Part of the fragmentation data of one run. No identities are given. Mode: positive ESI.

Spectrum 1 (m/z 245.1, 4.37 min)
strong (>30%): 52.4 60.1 69.4 77.0 97.4 103.9 104.1 105.1 112.0 120.1 125.1 137.0 154.1 176.9 181.9 217.1 232.9
medium (5-30%): 90.9

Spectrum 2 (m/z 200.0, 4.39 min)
strong (>30%): 48.2 58.7 65.9 76.9 80.2 117.0 121.0 123.0 139.0 141.0 149.5 157.0 159.0 169.0 171.8 172.0 175.0 185.0

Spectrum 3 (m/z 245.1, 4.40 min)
strong (>30%): 97.0 98.1 103.0 120.1 137.1 153.1 154.1 172.1
medium (5-30%): 47.5 105.1 118.1 121.1 126.1 160.9 164.9 194.9 200.4 229.1

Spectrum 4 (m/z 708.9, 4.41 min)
strong (>30%): 169.1 171.1 215.1 241.1 266.1 268.1 337.2 338.2 349.2 358.1 365.2 419.8 422.2 441.2 483.3 507.7 537.6 547.2

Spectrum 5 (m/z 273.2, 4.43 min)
strong (>30%): 198.9 235.0
medium (5-30%): 127.1 138.5 143.1 145.0 156.7 158.9 162.6 162.9 168.1 178.9 197.1 199.0 210.0 216.9 253.0 253.1

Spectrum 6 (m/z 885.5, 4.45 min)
strong (>30%): 103.0 163.4 240.2 266.1 337.2 340.2 365.2 366.2 368.2 422.2 423.2 445.1 535.3 618.3 618.8 631.7 745.2 805.4

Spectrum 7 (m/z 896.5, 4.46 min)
strong (>30%): 104.4 106.9 167.5 185.0 244.1 320.7 337.2 365.2 423.2 512.3 632.4 709.1 750.9 811.4 823.1 860.9 880.9 896.5

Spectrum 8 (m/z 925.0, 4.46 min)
strong (>30%): 199.1 790.0 922.0 922.0 923.0
medium (5-30%): 99.1 126.7 236.7 244.4 321.9 468.4 608.3 678.0 693.6 740.2 781.2 858.4 897.2

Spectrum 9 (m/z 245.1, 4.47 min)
strong (>30%): 103.1 120.1 153.1 154.1
medium (5-30%): 77.7 82.3 86.1 98.1 102.0 104.1 117.8 118.1 125.1 131.1 137.1 143.1 149.1 155.1

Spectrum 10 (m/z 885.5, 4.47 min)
strong (>30%): 171.1 337.2 365.2 422.2 423.2
medium (5-30%): 102.7 155.1 187.1 268.2 333.1 365.2 366.2 505.3 539.2 618.8 762.4 810.0 881.9

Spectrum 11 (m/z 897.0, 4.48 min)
strong (>30%): 244.1 260.1 337.2 341.2 422.2 423.2 693.2 740.7 839.5 887.4 897.0
medium (5-30%): 145.4 320.2 525.3 624.4 647.3 670.2 714.4

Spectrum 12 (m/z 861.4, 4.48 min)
strong (>30%): 171.1 173.1 197.2 266.1 353.2 357.3 422.2 517.7 575.3 660.2 686.8 721.4 728.7 750.7 772.4 799.0 812.9 861.4

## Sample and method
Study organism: Actinomyces
Instrument: maXis
Dataset: ICBG Stuffs Upload
Keywords: proteomics
